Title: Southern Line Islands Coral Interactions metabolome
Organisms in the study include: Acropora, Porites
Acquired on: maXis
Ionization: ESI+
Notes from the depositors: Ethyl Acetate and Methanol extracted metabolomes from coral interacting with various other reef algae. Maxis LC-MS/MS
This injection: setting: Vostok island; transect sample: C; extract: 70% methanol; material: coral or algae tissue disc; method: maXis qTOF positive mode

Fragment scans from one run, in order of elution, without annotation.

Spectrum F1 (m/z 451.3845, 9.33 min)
114.0924(100);
451.3842(67);
321.3190(44);
280.1229(34);
191.1055(32);
178.9754(31);
215.0648(31);
319.1961(30);
389.1949(30);
449.2691(30)

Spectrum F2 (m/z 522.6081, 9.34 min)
481.2779(100);
482.3018(80);
519.3082(71);
417.2119(67);
97.1047(63);
185.1159(62);
358.3173(62);
459.4055(62);
187.1042(60);
189.1543(60)

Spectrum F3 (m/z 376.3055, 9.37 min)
271.1424(100);
211.1398(95);
279.0616(86);
245.1838(83);
107.0886(81);
125.0170(78);
299.1741(78);
235.1355(77);
174.0809(75);
374.2079(75)

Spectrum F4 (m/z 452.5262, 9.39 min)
450.2529(100);
166.1281(76);
176.0826(76);
293.2791(73);
305.2396(67);
229.2432(66);
318.0812(66);
325.1627(66);
449.3222(66);
216.0616(63)

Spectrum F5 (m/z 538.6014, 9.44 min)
536.5791(100);
520.5786(45);
320.1107(30);
282.3185(19);
284.2890(17);
127.1264(16);
111.1530(14);
244.9219(14);
304.2314(13);
242.9883(13)

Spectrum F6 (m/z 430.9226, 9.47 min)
226.9508(100);
158.9634(68);
429.2578(45);
414.3533(32);
429.3071(31);
429.3714(23);
109.1040(19);
363.2053(19);
361.3112(18);
123.0839(18)

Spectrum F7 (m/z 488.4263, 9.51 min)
485.3878(100);
485.5335(81);
486.2800(70);
333.2039(65);
375.2089(65);
375.2635(65);
310.1723(64);
486.3959(63);
123.0486(60);
347.2489(60)

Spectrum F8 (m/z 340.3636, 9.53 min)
145.0673(100);
107.0866(95);
130.1264(95);
175.1093(90);
95.0952(88);
156.1745(88);
211.0780(88);
109.0730(86);
269.1568(83);
149.1337(81)

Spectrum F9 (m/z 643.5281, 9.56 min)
518.4930(100);
500.4809(77);
262.2490(46);
641.5005(46);
640.4493(32);
519.5039(31);
641.5509(30);
263.2455(27);
499.5036(27);
226.9566(26)

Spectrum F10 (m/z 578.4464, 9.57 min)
578.4377(100);
576.3421(21);
333.2772(20);
487.4206(17);
117.0973(16);
284.3124(16);
324.8069(16);
355.1634(16);
575.3262(15);
393.3937(14)

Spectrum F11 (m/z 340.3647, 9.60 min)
142.1195(100);
123.1194(88);
338.3409(70);
105.0737(58);
132.9937(52);
108.0962(50);
90.0838(48);
145.0289(46);
147.1163(42);
153.1302(42)

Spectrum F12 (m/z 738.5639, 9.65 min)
558.4869(100);
280.2634(90);
540.4786(56);
243.2125(52);
376.3179(46);
541.4748(39);
466.5356(31);
394.3326(30);
395.3342(30);
258.2219(27)

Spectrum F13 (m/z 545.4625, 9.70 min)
543.4340(100);
457.4348(65);
543.3351(63);
527.4460(59);
502.4994(45);
490.3342(36);
447.2779(35);
293.1663(34);
528.4697(34);
276.8715(33)

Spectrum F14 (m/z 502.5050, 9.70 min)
499.3394(100);
293.1781(93);
245.0903(89);
277.1696(87);
279.1812(84);
165.0880(79);
266.1448(79);
277.1384(77);
233.1164(75);
388.2005(74)

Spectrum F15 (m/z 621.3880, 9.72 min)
226.9560(100);
618.5509(58);
618.5007(56);
619.4022(46);
618.3430(45);
422.3095(41);
619.3577(39);
431.2770(38);
559.5222(38);
371.1572(37)

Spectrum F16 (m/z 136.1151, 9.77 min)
121.0887(100);
106.0657(34);
107.0722(29);
104.0480(28);
108.0693(28);
132.0634(22);
122.0902(21);
120.0798(16);
119.0591(8)

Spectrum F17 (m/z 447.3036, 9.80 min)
445.3698(100);
445.2875(77);
277.1898(74);
123.0409(57);
444.6977(56);
445.3285(55);
193.0893(51);
175.9559(48);
278.1450(48);
295.1431(48)

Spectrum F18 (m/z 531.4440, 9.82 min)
529.4265(100);
529.4550(75);
531.4427(63);
151.0343(45);
158.9665(35);
457.3938(30);
363.1697(27);
277.1770(25);
432.4113(25);
123.0393(25)

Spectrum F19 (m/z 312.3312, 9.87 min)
133.0993(100);
109.1025(79);
256.2638(73);
242.3003(67);
297.3593(63);
187.1398(61);
287.8136(60);
209.1174(59);
217.1219(59);
219.1560(57)

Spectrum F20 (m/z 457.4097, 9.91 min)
443.3511(100);
292.8258(98);
109.0987(97);
204.1196(80);
149.0933(77);
217.1629(77);
396.4199(72);
187.1507(70);
151.1515(69);
297.1568(69)

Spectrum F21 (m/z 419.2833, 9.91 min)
417.2484(100);
417.3711(75);
417.2953(73);
235.1325(67);
273.1453(48);
253.1097(47);
361.2386(45);
359.2414(45);
220.1058(41);
263.1371(41)

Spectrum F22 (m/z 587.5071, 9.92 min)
585.4813(100);
519.3665(41);
585.4048(40);
585.3543(34);
221.1109(29);
530.4529(23);
162.0995(23);
375.3254(22);
206.0863(21);
106.9528(20)

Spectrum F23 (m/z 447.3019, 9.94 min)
217.1186(100);
445.2446(86);
445.2928(85);
445.3638(85);
389.2965(64);
399.2321(61);
245.0776(55);
188.1073(54);
315.1871(49);
431.3510(48)

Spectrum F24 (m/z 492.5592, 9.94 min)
489.3006(100);
490.3042(67);
263.1599(63);
490.3911(59);
181.0824(50);
358.1460(48);
253.1491(45);
177.1694(44);
379.1906(44);
278.0780(43)

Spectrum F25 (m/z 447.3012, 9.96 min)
445.3632(100);
445.3342(68);
445.2805(61);
445.2336(52);
444.2729(28);
217.0863(27);
317.2469(27);
331.2085(26);
191.1330(25);
311.1157(24)

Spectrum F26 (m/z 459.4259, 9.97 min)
457.3997(100);
457.2843(72);
457.2162(65);
415.2555(58);
457.3138(58);
205.1978(57);
443.3471(51);
152.1417(49);
161.0876(49);
191.1361(49)

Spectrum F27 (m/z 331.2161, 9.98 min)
111.0860(100);
135.1183(100);
275.1690(100);
161.1331(93);
290.0635(91);
147.0421(87);
295.0883(84);
329.1946(84);
175.1252(78);
184.0273(76)

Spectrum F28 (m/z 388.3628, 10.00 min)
149.0270(100);
385.2812(94);
205.1276(86);
345.1962(80);
263.1631(67);
333.2808(59);
279.1218(56);
333.1745(55);
163.1505(53);
350.8191(53)

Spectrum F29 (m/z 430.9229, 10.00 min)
226.9537(100);
158.9648(95);
429.3223(75);
261.1458(65);
429.2893(64);
373.3119(50);
240.2262(49);
123.0830(45);
209.1493(44);
251.1254(43)

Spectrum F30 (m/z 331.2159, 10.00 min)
331.2116(100);
161.1281(26);
221.0726(26);
275.1682(25);
244.0728(24);
329.1933(24);
109.0959(21);
223.1370(20);
329.1587(19);
119.0852(18)
